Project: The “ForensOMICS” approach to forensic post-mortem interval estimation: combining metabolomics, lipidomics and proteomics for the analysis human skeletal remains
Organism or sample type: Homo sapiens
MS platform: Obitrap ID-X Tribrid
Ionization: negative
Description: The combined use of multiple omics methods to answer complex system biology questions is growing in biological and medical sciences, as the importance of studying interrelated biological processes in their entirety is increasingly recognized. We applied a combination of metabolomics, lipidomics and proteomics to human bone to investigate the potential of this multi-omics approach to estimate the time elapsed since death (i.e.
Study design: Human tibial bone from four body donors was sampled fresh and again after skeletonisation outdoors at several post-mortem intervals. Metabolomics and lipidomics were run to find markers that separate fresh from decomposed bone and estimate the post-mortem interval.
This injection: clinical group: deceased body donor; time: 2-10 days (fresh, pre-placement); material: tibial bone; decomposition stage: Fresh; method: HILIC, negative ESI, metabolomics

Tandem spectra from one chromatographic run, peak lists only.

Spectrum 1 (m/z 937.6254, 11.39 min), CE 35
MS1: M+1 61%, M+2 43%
<mass_to_charge>99.9629 109.1077 118.0719 120.9813 229.9862 243.9105 273.3338 273.9485 375.2394 460.2831 621.1978 640.2492 738.1292 892.6216</mass_to_charge>
<intensity>5.3 4.6 5.0 4.7 6.7 6.8 7.0 7.4 7.8 8.2 7.4 7.6 8.5 100.0</intensity>

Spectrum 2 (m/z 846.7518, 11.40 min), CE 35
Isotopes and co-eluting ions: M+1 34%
<mass_to_charge>89.0019 93.9019 156.8020 186.9160 187.1666 199.0685 238.8929 442.9009 557.0951 718.0698</mass_to_charge>
<intensity>42.7 47.0 79.6 74.1 94.1 80.4 74.7 93.7 100.0 91.5</intensity>

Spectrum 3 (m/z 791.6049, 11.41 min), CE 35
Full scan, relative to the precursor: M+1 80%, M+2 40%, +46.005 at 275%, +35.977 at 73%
<mass_to_charge>206.0360 215.8045 262.3063 291.7310 315.0004 368.9339 421.5002 530.0117 627.5176 652.7261 655.5494 680.2774 717.6685 745.5993</mass_to_charge>
<intensity>6.2 7.1 8.0 6.7 7.4 9.7 8.0 7.9 36.6 7.5 100.0 7.3 9.6 62.8</intensity>

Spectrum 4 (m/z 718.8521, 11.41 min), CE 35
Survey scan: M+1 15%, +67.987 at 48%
<mass_to_charge>126.8960 165.8454 174.9561 242.9441 299.7785 310.9303 391.3873 396.8355 446.9106 478.5182 699.1100</mass_to_charge>
<intensity>16.3 15.4 100.0 45.0 18.0 28.4 22.7 21.2 20.0 19.7 19.0</intensity>

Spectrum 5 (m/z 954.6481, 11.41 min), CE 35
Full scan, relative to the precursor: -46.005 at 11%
<mass_to_charge>98.9230 106.8735 110.8826 227.7428 342.6539 385.7631 459.0176 778.5432 805.3015 820.5811 910.6454</mass_to_charge>
<intensity>3.6 4.3 4.5 5.9 6.3 7.1 6.9 29.2 8.1 22.0 100.0</intensity>

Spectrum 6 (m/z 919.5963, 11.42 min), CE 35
<mass_to_charge>100.9329 158.9742 333.7523 458.1557 468.1933 505.1915 552.4686 609.5077 627.5161 741.6043 873.6999</mass_to_charge>
<intensity>1.8 1.8 1.1 1.1 1.2 1.3 1.4 6.2 1.8 100.0 33.9</intensity>

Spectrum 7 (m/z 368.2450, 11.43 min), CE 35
<mass_to_charge>76.9333 224.0759 234.2895 266.0131 296.0970 324.0919</mass_to_charge>
<intensity>28.8 97.6 40.4 44.8 62.8 100.0</intensity>

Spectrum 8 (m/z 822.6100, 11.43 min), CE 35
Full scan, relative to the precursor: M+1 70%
<mass_to_charge>92.9485 120.9451 122.1115 139.1236 140.1387 237.2807 295.7796 312.0316 427.4294 478.3735 483.6995 716.6276</mass_to_charge>
<intensity>42.9 60.0 60.7 72.8 72.9 79.5 90.0 86.7 88.8 84.6 81.6 100.0</intensity>

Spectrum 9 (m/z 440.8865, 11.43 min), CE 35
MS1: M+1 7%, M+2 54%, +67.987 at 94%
<mass_to_charge>76.9092 101.0100 146.9603 174.9551 210.1242 236.8896 304.9124</mass_to_charge>
<intensity>4.5 4.3 33.0 100.0 5.1 4.0 94.9</intensity>

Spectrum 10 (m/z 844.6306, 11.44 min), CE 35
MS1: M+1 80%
<mass_to_charge>91.8628 112.9562 113.1474 128.0250 255.9800 319.6524 332.8855 627.5167 732.4555</mass_to_charge>
<intensity>30.6 36.6 33.9 43.8 56.1 71.5 65.2 100.0 62.9</intensity>

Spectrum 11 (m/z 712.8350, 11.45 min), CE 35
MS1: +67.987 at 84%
<mass_to_charge>132.1416 158.0324 174.9561 293.0757 304.9143 308.7937 372.9017 440.8914 517.1868 525.1071 541.8221 543.0959 642.7352</mass_to_charge>
<intensity>13.5 15.2 60.5 16.7 100.0 15.8 29.7 21.7 16.2 16.7 15.8 15.5 15.6</intensity>

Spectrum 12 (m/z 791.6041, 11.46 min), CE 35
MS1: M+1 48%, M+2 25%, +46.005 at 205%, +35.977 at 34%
<mass_to_charge>111.8850 137.1305 143.9944 147.0214 161.1277 227.8746 247.2001 576.9308 627.5197 646.5047 655.5501 745.6002</mass_to_charge>
<intensity>6.0 7.3 7.8 8.5 9.5 10.4 9.4 9.8 29.7 10.6 100.0 81.6</intensity>

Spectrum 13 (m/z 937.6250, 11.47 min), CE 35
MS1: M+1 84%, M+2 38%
<mass_to_charge>98.8792 104.9017 147.8362 366.7942 368.2390 404.8945 440.6964 536.9903 735.3475 892.6211</mass_to_charge>
<intensity>4.8 5.7 6.9 9.5 9.9 9.0 10.0 8.8 9.9 100.0</intensity>

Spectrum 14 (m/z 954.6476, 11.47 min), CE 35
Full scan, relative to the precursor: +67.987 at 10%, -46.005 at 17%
<mass_to_charge>107.0553 108.8839 189.0872 274.8364 396.3835 668.7615 778.5408 797.7953 820.5809 835.9842 910.6465</mass_to_charge>
<intensity>8.1 8.3 11.2 14.3 14.1 15.7 32.2 15.5 33.7 15.1 100.0</intensity>

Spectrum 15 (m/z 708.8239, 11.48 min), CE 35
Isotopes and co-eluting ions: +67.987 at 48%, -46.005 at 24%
<mass_to_charge>104.8870 116.0034 266.0307 368.8924 402.9173</mass_to_charge>
<intensity>83.5 87.8 89.7 100.0 84.7</intensity>

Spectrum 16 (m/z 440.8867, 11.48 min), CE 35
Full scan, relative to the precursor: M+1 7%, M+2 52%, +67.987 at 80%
<mass_to_charge>146.9603 174.9550 203.9250 230.2276 304.9124 347.3958 360.6613 366.4526</mass_to_charge>
<intensity>37.3 100.0 3.9 5.0 88.0 5.0 4.5 4.4</intensity>

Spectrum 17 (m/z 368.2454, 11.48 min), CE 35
<mass_to_charge>65.9567 68.0164 224.0759 255.2583 283.1202 296.0965 324.0913 349.3928</mass_to_charge>
<intensity>34.2 39.5 64.7 33.2 38.0 53.6 100.0 33.3</intensity>

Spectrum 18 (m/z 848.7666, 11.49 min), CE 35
<mass_to_charge>96.9343 99.8894 128.9517 135.1713 204.9931 281.2474 304.9128 345.9436 536.2781 628.5179 670.5688 802.6628</mass_to_charge>
<intensity>16.0 14.6 20.0 17.9 33.6 49.5 38.7 28.4 33.4 57.8 100.0 76.0</intensity>

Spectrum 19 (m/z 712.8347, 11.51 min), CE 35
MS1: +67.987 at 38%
<mass_to_charge>106.1305 163.1024 174.9563 304.9145 372.9009 440.8890</mass_to_charge>
<intensity>18.2 16.0 54.0 100.0 32.9 27.1</intensity>

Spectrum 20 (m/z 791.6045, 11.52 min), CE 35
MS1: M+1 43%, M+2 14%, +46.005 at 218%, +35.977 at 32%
<mass_to_charge>86.9929 89.8893 123.0602 145.0565 151.0880 445.2574 564.5743 627.5179 655.5495 699.5497 745.3997 745.5989</mass_to_charge>
<intensity>4.6 5.8 7.5 8.4 7.8 8.9 9.8 34.5 100.0 12.0 14.3 61.9</intensity>

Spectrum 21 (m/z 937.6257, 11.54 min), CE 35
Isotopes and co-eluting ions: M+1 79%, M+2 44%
<mass_to_charge>104.1336 141.1630 146.8778 175.8109 403.0651 571.9354 760.5285 860.9207 876.5959 892.6222</mass_to_charge>
<intensity>5.2 5.9 7.2 7.9 9.4 8.6 11.2 9.1 9.9 100.0</intensity>

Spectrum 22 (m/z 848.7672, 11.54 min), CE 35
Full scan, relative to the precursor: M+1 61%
<mass_to_charge>99.1131 182.9505 208.9534 268.9349 281.2469 304.9120 324.9728 361.7451 418.3032 519.6885 628.5187 654.6904 670.5695 802.6637</mass_to_charge>
<intensity>4.9 6.8 7.0 7.6 100.0 7.8 8.5 8.1 8.4 8.0 10.6 8.9 25.9 16.1</intensity>

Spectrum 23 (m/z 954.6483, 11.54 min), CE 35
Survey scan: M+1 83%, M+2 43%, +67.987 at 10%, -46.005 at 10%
<mass_to_charge>170.0755 179.8319 217.0622 217.8696 220.2141 233.1443 283.8161 470.0171 584.4163 617.5740 777.5511 778.5449 820.5842 910.6465</mass_to_charge>
<intensity>6.5 6.2 6.5 7.3 6.4 6.6 7.0 9.4 9.0 7.9 9.9 19.1 25.0 100.0</intensity>

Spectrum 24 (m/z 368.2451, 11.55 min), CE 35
<mass_to_charge>80.8793 192.0581 214.8307 224.0755 226.0191 296.0968 324.0914 346.7043</mass_to_charge>
<intensity>30.7 28.3 29.0 29.8 30.4 56.0 100.0 31.4</intensity>

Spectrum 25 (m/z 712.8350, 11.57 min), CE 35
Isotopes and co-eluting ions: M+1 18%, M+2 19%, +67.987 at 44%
<mass_to_charge>92.8660 119.0452 143.8388 162.8266 163.0869 174.9562 304.9147 313.0282 353.2131 372.9010 420.3694 446.5090 555.2955</mass_to_charge>
<intensity>14.2 15.0 14.2 13.2 15.4 43.0 100.0 16.6 15.3 32.7 16.9 16.9 17.6</intensity>

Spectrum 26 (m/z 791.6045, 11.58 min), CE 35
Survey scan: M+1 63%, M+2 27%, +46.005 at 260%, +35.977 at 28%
<mass_to_charge>91.8944 92.0515 95.9530 114.0159 134.8817 155.9692 192.1021 478.7287 505.5887 557.4753 627.5184 655.5489 699.5565 745.5996</mass_to_charge>
<intensity>6.0 5.9 5.9 10.4 9.3 11.2 10.9 12.2 12.8 12.0 43.2 100.0 18.8 79.6</intensity>

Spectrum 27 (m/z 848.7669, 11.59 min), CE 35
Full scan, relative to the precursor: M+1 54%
<mass_to_charge>105.0801 119.0386 128.9702 149.9716 150.8142 202.7629 266.7513 281.2468 304.9125 616.0353 670.5674 802.6620</mass_to_charge>
<intensity>5.4 5.4 5.7 6.6 6.4 9.1 7.5 100.0 11.4 8.8 26.5 26.8</intensity>

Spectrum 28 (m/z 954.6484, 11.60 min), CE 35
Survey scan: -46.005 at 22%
<mass_to_charge>160.8375 165.2025 244.8290 295.1245 307.3107 386.0113 387.0599 441.0011 778.5395 809.5536 820.5876 877.2539 906.1952 910.6462</mass_to_charge>
<intensity>8.8 7.9 8.7 11.4 8.8 9.4 9.5 10.5 35.2 9.7 16.7 11.4 11.9 100.0</intensity>

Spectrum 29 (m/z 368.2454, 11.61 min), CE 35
<mass_to_charge>105.0171 132.0607 278.8132 296.0968 312.1047 324.0925</mass_to_charge>
<intensity>34.1 35.8 33.3 100.0 33.4 90.7</intensity>

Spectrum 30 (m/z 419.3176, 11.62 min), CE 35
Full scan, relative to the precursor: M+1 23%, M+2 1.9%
<mass_to_charge>81.0940 89.9310 90.1095 97.0096 131.8315 133.1572 148.9489 148.9554 173.1445 191.9165 270.8449 315.0565 330.2838 357.2808</mass_to_charge>
<intensity>28.9 28.6 26.5 28.8 27.0 26.3 48.6 35.7 27.0 26.2 33.9 27.5 26.5 100.0</intensity>

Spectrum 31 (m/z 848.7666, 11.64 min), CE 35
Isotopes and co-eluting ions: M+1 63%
<mass_to_charge>100.8601 109.0207 143.0958 168.1719 239.9753 273.0044 281.2471 304.9124 402.2990 477.4379 628.5208 670.5665 787.2227 802.6622</mass_to_charge>
<intensity>18.7 20.2 23.6 28.7 32.0 36.0 49.2 37.5 36.0 36.0 46.3 87.1 39.1 100.0</intensity>

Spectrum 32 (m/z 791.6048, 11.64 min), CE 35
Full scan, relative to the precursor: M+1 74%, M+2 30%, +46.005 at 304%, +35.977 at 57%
<mass_to_charge>92.8929 93.9688 120.0553 150.0545 164.1080 200.2531 548.9550 583.3764 627.5183 655.5500 745.3974 745.5999</mass_to_charge>
<intensity>5.6 4.8 8.1 8.3 8.3 9.6 11.0 10.9 34.4 100.0 20.8 79.7</intensity>

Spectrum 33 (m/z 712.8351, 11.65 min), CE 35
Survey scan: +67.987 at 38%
<mass_to_charge>111.0037 174.9563 188.9662 221.9063 274.0223 304.9146 372.9021 406.2238 440.8890 446.8620 471.6656</mass_to_charge>
<intensity>15.5 62.1 12.3 15.4 15.2 100.0 17.5 14.0 30.1 16.9 15.9</intensity>

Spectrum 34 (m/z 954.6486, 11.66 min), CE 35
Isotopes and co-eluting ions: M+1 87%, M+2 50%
<mass_to_charge>97.0693 287.2851 777.5456 778.5428 820.5840 875.4011 892.6241 910.6451</mass_to_charge>
<intensity>4.3 9.2 11.2 22.7 13.2 10.5 11.3 100.0</intensity>

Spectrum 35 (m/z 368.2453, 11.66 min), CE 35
<mass_to_charge>91.1046 99.1136 111.9624 153.0241 156.9974 224.0760 266.1373 279.1765 296.0960 300.1208 324.0910</mass_to_charge>
<intensity>33.0 31.0 29.9 30.6 44.6 72.4 34.5 30.3 62.1 33.9 100.0</intensity>

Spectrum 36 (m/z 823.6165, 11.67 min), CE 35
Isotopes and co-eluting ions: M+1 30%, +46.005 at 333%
<mass_to_charge>88.9843 143.8803 163.0006 163.8703 167.8827 242.9994 335.8341 376.2164 777.5312 796.8420</mass_to_charge>
<intensity>12.8 18.4 20.1 25.3 23.9 27.0 24.9 24.5 100.0 32.7</intensity>

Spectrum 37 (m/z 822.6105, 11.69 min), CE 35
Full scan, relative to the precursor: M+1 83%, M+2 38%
<mass_to_charge>92.0445 140.8904 227.7597 385.4659</mass_to_charge>
<intensity>49.9 86.7 94.6 100.0</intensity>

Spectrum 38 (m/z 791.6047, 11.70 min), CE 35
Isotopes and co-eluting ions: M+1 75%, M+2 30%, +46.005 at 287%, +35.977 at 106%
<mass_to_charge>101.9173 115.9928 158.1197 175.0021 238.0632 239.0168 246.0589 255.2055 344.3493 358.9070 627.5185 655.5489 699.5580 745.6000</mass_to_charge>
<intensity>6.1 6.1 7.8 8.1 9.8 9.2 10.5 9.3 9.5 9.9 40.6 100.0 17.9 81.0</intensity>

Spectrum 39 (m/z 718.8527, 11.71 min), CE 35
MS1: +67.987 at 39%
<mass_to_charge>174.9562 242.9435 251.0283 288.9532 310.9322 378.9172 398.2963 493.3928 614.5788</mass_to_charge>
<intensity>100.0 44.3 34.5 32.2 41.5 39.7 34.6 39.4 33.7</intensity>

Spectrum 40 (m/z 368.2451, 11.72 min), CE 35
<mass_to_charge>101.9960 148.0213 160.8732 173.9896 224.0762 263.1993 286.1317 287.2229 296.0971 308.2274 324.0911 357.1566</mass_to_charge>
<intensity>30.0 26.0 25.3 23.6 65.6 26.4 25.6 23.6 40.3 23.0 100.0 23.3</intensity>

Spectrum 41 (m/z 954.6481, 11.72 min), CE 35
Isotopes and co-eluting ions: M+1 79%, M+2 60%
<mass_to_charge>255.8989 527.8562 595.7819 602.3921 658.4667 688.5637 708.8272 760.5287 762.5048 777.5397 778.5416 820.5828 910.6462 946.6405</mass_to_charge>
<intensity>6.5 7.5 7.9 8.4 7.7 7.3 7.9 10.2 9.8 9.7 47.9 29.9 100.0 8.2</intensity>

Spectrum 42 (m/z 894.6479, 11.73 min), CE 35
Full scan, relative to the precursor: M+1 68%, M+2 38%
<mass_to_charge>94.8738 110.0784 119.1351 174.9545 189.0009 276.0745 276.9057 278.8156 292.8980 304.2985 578.3215 724.1714 776.6450 782.9825</mass_to_charge>
<intensity>35.1 43.1 59.4 77.1 66.5 74.1 74.4 71.6 72.5 72.4 100.0 85.4 90.7 80.3</intensity>

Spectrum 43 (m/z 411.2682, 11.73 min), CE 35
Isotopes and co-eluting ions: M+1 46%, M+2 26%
<mass_to_charge>67.0941 68.0120 78.9183 207.9310</mass_to_charge>
<intensity>59.6 71.7 100.0 73.1</intensity>

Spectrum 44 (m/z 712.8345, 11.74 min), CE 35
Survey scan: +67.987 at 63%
<mass_to_charge>174.9562 304.9145 363.1451 372.9007 510.5325 514.1730 633.4758 635.9106</mass_to_charge>
<intensity>53.4 100.0 14.2 25.3 15.2 15.2 16.3 16.8</intensity>

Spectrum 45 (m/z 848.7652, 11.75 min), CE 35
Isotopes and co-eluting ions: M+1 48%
<mass_to_charge>100.9391 174.9553 177.1310 237.2473 304.9128 358.9859 414.0950 454.3886 628.5220 670.5677 759.3156 768.3364 802.6659 843.0840</mass_to_charge>
<intensity>15.7 42.0 23.0 20.5 29.2 25.4 23.7 22.4 33.6 100.0 26.2 24.3 54.1 25.0</intensity>

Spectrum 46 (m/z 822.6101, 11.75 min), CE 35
<mass_to_charge>91.0464 95.1074 106.9519 185.8881 285.1171 314.8033 507.3881 508.7785 784.4506 807.0646</mass_to_charge>
<intensity>44.4 40.6 51.0 77.4 79.6 75.7 95.6 100.0 95.3 98.3</intensity>

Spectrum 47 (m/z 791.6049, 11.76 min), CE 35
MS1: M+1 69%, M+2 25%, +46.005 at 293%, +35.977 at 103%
<mass_to_charge>89.0675 119.1569 245.0926 368.1202 428.0281 492.0263 544.1697 546.8107 559.9786 627.5184 655.5488 745.3953 745.5988</mass_to_charge>
<intensity>5.4 7.3 8.4 11.3 9.8 10.3 11.1 10.5 11.3 47.7 100.0 16.2 67.7</intensity>

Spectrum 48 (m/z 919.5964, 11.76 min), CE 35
<mass_to_charge>100.9329 158.9742 189.0016 370.8766 609.5071 627.5192 676.9162 741.5243 741.6046 759.6119 873.7000 873.7982</mass_to_charge>
<intensity>1.9 1.7 1.2 1.1 4.8 2.3 1.1 1.7 100.0 1.4 43.2 1.5</intensity>

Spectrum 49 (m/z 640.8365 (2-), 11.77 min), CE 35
<mass_to_charge>147.2937 147.3026 147.3118 147.3217 147.3307 164.9261 173.3996 173.4089 174.9549 232.9136 242.9426 300.9004 368.8876 1184.9290</mass_to_charge>
<intensity>26.7 32.3 63.5 37.2 28.4 76.5 38.2 100.0 44.4 43.9 23.4 45.2 58.4 20.4</intensity>

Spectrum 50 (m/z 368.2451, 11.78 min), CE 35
<mass_to_charge>62.0768 114.0472 116.0578 151.8786 199.0451 224.0755 247.0893 296.0972 324.0914</mass_to_charge>
<intensity>31.7 32.7 29.6 31.0 36.6 72.3 31.7 59.7 100.0</intensity>

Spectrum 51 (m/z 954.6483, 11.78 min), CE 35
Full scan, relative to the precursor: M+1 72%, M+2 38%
<mass_to_charge>108.0994 121.0499 134.0860 137.0710 169.8129 223.1680 294.9418 393.2212 778.5439 820.5820 841.4956 910.6457</mass_to_charge>
<intensity>4.7 4.9 6.0 6.0 7.1 7.7 8.7 9.0 40.2 26.6 8.7 100.0</intensity>

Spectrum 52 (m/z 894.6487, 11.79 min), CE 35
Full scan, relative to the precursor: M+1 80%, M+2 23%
<mass_to_charge>104.0135 153.1530 169.0407 189.9507 209.8955 273.0558 382.4615 633.6557 634.8301 666.0822</mass_to_charge>
<intensity>40.3 66.8 62.7 62.9 69.5 88.2 78.4 91.6 78.9 100.0</intensity>

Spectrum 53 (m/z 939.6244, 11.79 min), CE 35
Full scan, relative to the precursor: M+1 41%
<mass_to_charge>118.9605 225.9852 320.1884 373.1982 581.6331 707.5051 804.4641 893.6207</mass_to_charge>
<intensity>9.6 11.7 12.5 11.9 12.4 11.5 15.4 100.0</intensity>

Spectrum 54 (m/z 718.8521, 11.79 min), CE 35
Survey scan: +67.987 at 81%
<mass_to_charge>93.9159 101.8721 144.9397 173.8145 174.9563 242.9439 310.9305 378.9186 568.1891 587.8664 647.9156 654.3506 693.7068</mass_to_charge>
<intensity>17.1 17.0 18.7 18.4 100.0 29.2 28.9 31.9 22.9 18.3 19.0 18.0 18.8</intensity>

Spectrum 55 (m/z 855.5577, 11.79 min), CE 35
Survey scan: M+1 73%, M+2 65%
<mass_to_charge>99.0488 137.8203 330.9986 563.4879 682.5020</mass_to_charge>
<intensity>47.3 78.8 100.0 95.6 95.5</intensity>

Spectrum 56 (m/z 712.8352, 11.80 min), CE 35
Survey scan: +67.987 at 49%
<mass_to_charge>91.1101 96.9916 130.9706 174.9562 195.8077 258.9746 266.9359 282.9925 304.9145 372.9023 440.8886 526.8338 544.1658 579.4479</mass_to_charge>
<intensity>14.8 16.5 14.9 74.9 13.7 13.2 13.7 15.1 100.0 20.0 36.6 13.7 15.1 16.2</intensity>

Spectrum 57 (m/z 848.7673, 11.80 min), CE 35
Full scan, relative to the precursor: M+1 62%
<mass_to_charge>138.8459 163.0971 227.9083 237.9975 245.1618 381.1872 496.4332 534.5162 627.5173 628.5192 670.5679 701.2438 802.6642 833.5986</mass_to_charge>
<intensity>23.9 21.1 28.0 25.8 27.3 25.3 30.5 28.5 31.5 35.8 100.0 32.4 92.9 29.8</intensity>

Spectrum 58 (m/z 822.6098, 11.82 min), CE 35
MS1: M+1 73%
<mass_to_charge>95.1037 102.0933 104.0757 110.0897 129.0515 153.9282 183.9072 223.7472 226.9092 413.9951 464.5085</mass_to_charge>
<intensity>42.7 42.9 49.1 54.1 59.9 72.3 72.3 84.6 73.7 98.1 100.0</intensity>

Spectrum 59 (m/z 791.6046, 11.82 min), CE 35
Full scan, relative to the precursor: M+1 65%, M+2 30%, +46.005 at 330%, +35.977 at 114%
<mass_to_charge>102.8541 148.9317 310.2182 319.7878 412.0893 433.0746 471.3730 475.7881 520.9771 537.9069 627.5189 655.5494 745.3985 745.5984</mass_to_charge>
<intensity>6.8 11.4 12.8 13.1 12.7 14.0 13.3 11.9 12.7 12.4 44.8 100.0 16.9 83.8</intensity>

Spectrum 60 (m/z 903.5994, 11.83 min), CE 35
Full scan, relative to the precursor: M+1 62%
<mass_to_charge>112.9849 134.1092 168.0209 171.9811 308.0489 350.1156 405.9955 482.9896 506.8268 618.9301 637.2651 659.4237 702.8948 704.4514</mass_to_charge>
<intensity>98.3 65.2 68.6 70.6 83.2 75.9 79.5 82.8 88.4 85.7 78.8 90.2 100.0 81.1</intensity>

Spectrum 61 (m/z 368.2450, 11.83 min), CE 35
<mass_to_charge>62.9258 65.9132 105.9065 109.0146 199.0444 224.0761 296.0954 324.0914</mass_to_charge>
<intensity>29.1 26.6 30.4 24.7 27.6 60.1 29.1 100.0</intensity>

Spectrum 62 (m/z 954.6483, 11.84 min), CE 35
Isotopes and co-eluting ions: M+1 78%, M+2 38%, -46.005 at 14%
<mass_to_charge>125.9194 133.0761 155.1405 208.9185 209.0401 246.1009 344.1089 381.3791 408.1159 709.8360 740.7861 777.5435 819.5791 909.6457</mass_to_charge>
<intensity>4.3 5.0 5.4 6.5 6.3 5.8 6.2 6.1 6.8 6.0 6.8 38.0 21.6 100.0</intensity>

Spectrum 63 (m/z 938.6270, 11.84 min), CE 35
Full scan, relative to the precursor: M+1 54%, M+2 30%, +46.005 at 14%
<mass_to_charge>117.9735 136.0458 142.1564 144.8274 185.8841 237.7699 313.7151 443.9504 448.9984 760.5231 766.8343 802.5768 892.6231</mass_to_charge>
<intensity>4.7 5.9 4.9 5.5 6.1 7.3 7.3 7.5 7.2 8.4 8.4 8.1 100.0</intensity>

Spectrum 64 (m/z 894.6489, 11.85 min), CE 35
<mass_to_charge>92.9218 92.9406 92.9461 97.0406 112.9024 157.8836 223.1184 235.8590 258.1557 279.2418 358.7898 631.8253 849.5739 870.1949</mass_to_charge>
<intensity>10.3 10.9 14.2 11.1 16.1 17.1 20.2 20.5 18.0 19.1 23.2 21.2 100.0 23.4</intensity>

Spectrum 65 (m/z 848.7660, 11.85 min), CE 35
<mass_to_charge>112.0470 113.8972 174.9546 220.7750 247.8922 304.9120 389.7473 627.5135 628.5203 670.5672 745.7678 752.4716 802.6634 846.2506</mass_to_charge>
<intensity>21.9 24.7 78.0 33.1 41.1 37.4 33.3 50.6 77.3 99.5 38.5 36.1 100.0 38.9</intensity>

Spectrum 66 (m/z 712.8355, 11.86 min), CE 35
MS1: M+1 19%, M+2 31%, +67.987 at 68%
<mass_to_charge>113.9887 120.1537 127.8867 168.9532 174.9563 223.8396 304.9145 334.8395 355.3552 440.8893 614.9214</mass_to_charge>
<intensity>13.9 15.1 14.0 15.0 45.9 16.7 100.0 17.6 15.2 22.0 15.8</intensity>

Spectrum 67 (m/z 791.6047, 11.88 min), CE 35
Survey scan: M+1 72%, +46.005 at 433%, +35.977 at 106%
<mass_to_charge>149.0889 154.9958 157.9995 437.8779 627.5190 655.5487 723.4928 745.5984 770.0754</mass_to_charge>
<intensity>10.9 14.1 14.8 16.1 32.8 100.0 16.0 44.4 16.3</intensity>

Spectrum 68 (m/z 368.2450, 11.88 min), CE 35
<mass_to_charge>84.0244 144.0220 156.9975 224.0762 255.1998 262.7347 268.0647 323.2024 324.0908</mass_to_charge>
<intensity>52.3 69.1 58.4 89.9 48.5 50.1 58.6 50.6 100.0</intensity>

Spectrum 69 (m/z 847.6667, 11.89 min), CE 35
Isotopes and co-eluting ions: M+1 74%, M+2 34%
<mass_to_charge>128.9464 134.8940 142.9811 157.1537 166.8230 366.1438 416.5115 418.7618 440.3292 625.3848 627.5186 669.5656 742.5973 801.6624</mass_to_charge>
<intensity>15.9 19.2 14.6 14.9 16.6 21.2 20.5 18.8 21.6 20.4 61.2 100.0 22.7 84.1</intensity>

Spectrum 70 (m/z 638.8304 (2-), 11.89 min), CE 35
<mass_to_charge>173.4004 173.4099 174.9286 174.9551 278.3860 294.5207 304.9124 434.8701 511.2672 659.8405 669.4602 920.8133 1118.2565 1118.4037</mass_to_charge>
<intensity>63.7 100.0 11.5 19.0 10.3 10.6 38.8 41.8 11.9 10.2 11.7 10.3 13.3 12.1</intensity>

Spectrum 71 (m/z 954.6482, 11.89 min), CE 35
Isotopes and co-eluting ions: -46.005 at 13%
<mass_to_charge>120.1526 130.1364 278.7062 289.7611 298.1095 344.7277 394.2822 410.4406 420.7750 777.5425 778.5441 820.5782 910.6459</mass_to_charge>
<intensity>9.3 14.0 13.9 13.0 13.5 15.2 14.9 13.5 16.7 16.2 36.9 31.6 100.0</intensity>

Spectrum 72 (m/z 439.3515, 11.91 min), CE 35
<mass_to_charge>149.0655 157.1213 163.8647 166.9236 174.9551 357.1914 372.0149</mass_to_charge>
<intensity>30.4 29.8 30.0 100.0 67.8 36.4 30.9</intensity>

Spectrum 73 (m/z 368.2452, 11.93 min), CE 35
<mass_to_charge>105.1314 164.7921 224.0761 242.1397 296.0964 324.0916</mass_to_charge>
<intensity>32.4 32.8 55.3 36.1 51.2 100.0</intensity>

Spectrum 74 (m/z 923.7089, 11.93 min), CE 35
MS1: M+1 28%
<mass_to_charge>114.0710 156.0185 291.0719 379.0682 638.1480 676.2567 743.6149 745.6013 877.7015</mass_to_charge>
<intensity>19.9 26.4 36.7 39.6 33.6 37.1 43.8 48.2 100.0</intensity>

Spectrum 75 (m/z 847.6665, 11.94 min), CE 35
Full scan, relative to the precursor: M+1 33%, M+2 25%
<mass_to_charge>186.8083 198.0374 319.3750 335.8235 393.0614 393.2772 455.9119 485.2781 552.0089 627.5166 630.9929 669.5649 679.7235 801.6617</mass_to_charge>
<intensity>18.9 19.5 19.3 21.0 26.7 22.5 20.8 19.9 19.4 44.9 23.2 100.0 23.3 49.5</intensity>

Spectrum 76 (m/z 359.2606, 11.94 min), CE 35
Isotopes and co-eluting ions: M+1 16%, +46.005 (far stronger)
<mass_to_charge>154.8977 164.9265 199.0351 279.8212 331.2659</mass_to_charge>
<intensity>41.7 35.6 22.1 18.2 100.0</intensity>

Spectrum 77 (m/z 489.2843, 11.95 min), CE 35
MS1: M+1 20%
<mass_to_charge>68.9953 112.9849 210.9559 223.2744 225.0279 280.7068 383.0954 397.1395 479.9403 483.2513</mass_to_charge>
<intensity>36.6 100.0 21.9 18.7 19.6 22.7 27.6 22.5 18.5 28.8</intensity>

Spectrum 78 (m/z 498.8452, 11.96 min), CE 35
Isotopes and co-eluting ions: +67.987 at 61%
<mass_to_charge>126.0716 158.9775 174.9551 185.1857 286.3242 294.8829 438.2294 495.7026</mass_to_charge>
<intensity>45.8 97.1 100.0 49.5 50.3 73.9 50.5 51.4</intensity>

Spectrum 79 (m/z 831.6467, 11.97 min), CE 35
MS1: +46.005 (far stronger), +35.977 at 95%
<mass_to_charge>94.0785 105.1104 185.1450 196.8266 207.9381 271.0632 385.2103 407.1137 468.7582 536.7775</mass_to_charge>
<intensity>43.7 63.2 74.1 71.4 83.2 95.3 97.1 98.0 100.0 87.5</intensity>

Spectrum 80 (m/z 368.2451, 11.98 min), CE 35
<mass_to_charge>146.8885 174.0798 224.0765 261.7357 281.2997 296.0970 324.0914 340.4129</mass_to_charge>
<intensity>41.5 42.0 53.0 45.9 49.2 70.9 100.0 48.6</intensity>

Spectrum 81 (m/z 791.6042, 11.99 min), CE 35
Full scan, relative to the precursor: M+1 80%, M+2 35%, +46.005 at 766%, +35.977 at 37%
<mass_to_charge>100.8929 113.0130 153.8749 172.9349 260.7858 400.1085 596.3122 655.5489 745.5979 771.7172</mass_to_charge>
<intensity>22.6 21.1 24.5 27.2 31.0 36.2 31.8 83.9 100.0 36.3</intensity>

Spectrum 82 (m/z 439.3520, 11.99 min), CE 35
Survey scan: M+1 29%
<mass_to_charge>110.9486 144.0788 170.0999 258.9327</mass_to_charge>
<intensity>90.3 89.6 89.2 100.0</intensity>

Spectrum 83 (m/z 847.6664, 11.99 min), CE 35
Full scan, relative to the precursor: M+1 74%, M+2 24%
<mass_to_charge>134.0179 172.8527 264.9787 352.2321 380.7288 445.4243 457.0528 465.1017 486.5512 627.5188 648.0430 669.5654 801.6600</mass_to_charge>
<intensity>18.3 20.8 25.5 22.2 26.0 25.5 23.2 25.4 25.5 81.7 23.9 100.0 42.4</intensity>

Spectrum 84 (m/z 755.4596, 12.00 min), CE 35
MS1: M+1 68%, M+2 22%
<mass_to_charge>95.8896 99.1229 155.1162 212.0490 464.1132 577.3560 619.4033 631.4084</mass_to_charge>
<intensity>24.1 23.8 41.8 43.2 50.6 100.0 56.9 56.4</intensity>

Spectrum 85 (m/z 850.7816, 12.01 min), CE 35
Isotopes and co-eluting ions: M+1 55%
<mass_to_charge>91.9843 103.9739 105.1421 106.8822 107.9005 115.8620 151.8228 200.1501 219.9094 275.2162 447.9639</mass_to_charge>
<intensity>45.8 58.6 57.7 76.1 62.4 74.7 100.0 90.5 93.5 97.9 98.2</intensity>

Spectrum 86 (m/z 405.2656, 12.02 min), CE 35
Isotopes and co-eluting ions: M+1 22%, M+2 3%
<mass_to_charge>72.9196 82.0278 175.8696 176.8357 287.1400 314.2596 331.2647 332.2681</mass_to_charge>
<intensity>7.2 8.4 8.1 8.7 8.7 8.7 16.5 100.0</intensity>

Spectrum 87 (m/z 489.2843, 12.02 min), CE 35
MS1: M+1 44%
<mass_to_charge>112.9848 149.1865 311.3293 326.7724 466.0217</mass_to_charge>
<intensity>100.0 43.5 39.8 37.4 43.1</intensity>

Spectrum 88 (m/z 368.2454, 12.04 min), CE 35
<mass_to_charge>150.0357 171.8373 304.7845 324.0919 332.2253</mass_to_charge>
<intensity>56.0 56.4 57.7 100.0 55.9</intensity>

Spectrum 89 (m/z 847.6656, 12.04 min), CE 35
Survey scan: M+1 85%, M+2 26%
<mass_to_charge>95.8754 191.9811 225.7813 243.1661 302.2341 627.5220 665.3462 669.5664 741.6083 801.6625</mass_to_charge>
<intensity>14.8 25.0 22.4 25.0 25.6 44.1 30.4 95.0 49.5 100.0</intensity>

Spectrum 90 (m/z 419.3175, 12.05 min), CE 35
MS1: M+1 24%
<mass_to_charge>81.9368 89.0239 91.9598 104.9852 129.0893 216.9433 347.8885 357.2813</mass_to_charge>
<intensity>29.8 37.6 25.0 34.2 27.8 36.6 30.9 100.0</intensity>

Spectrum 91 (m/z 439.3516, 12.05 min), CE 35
<mass_to_charge>118.0096 166.9234 174.9547 311.8935</mass_to_charge>
<intensity>58.3 100.0 85.0 66.2</intensity>
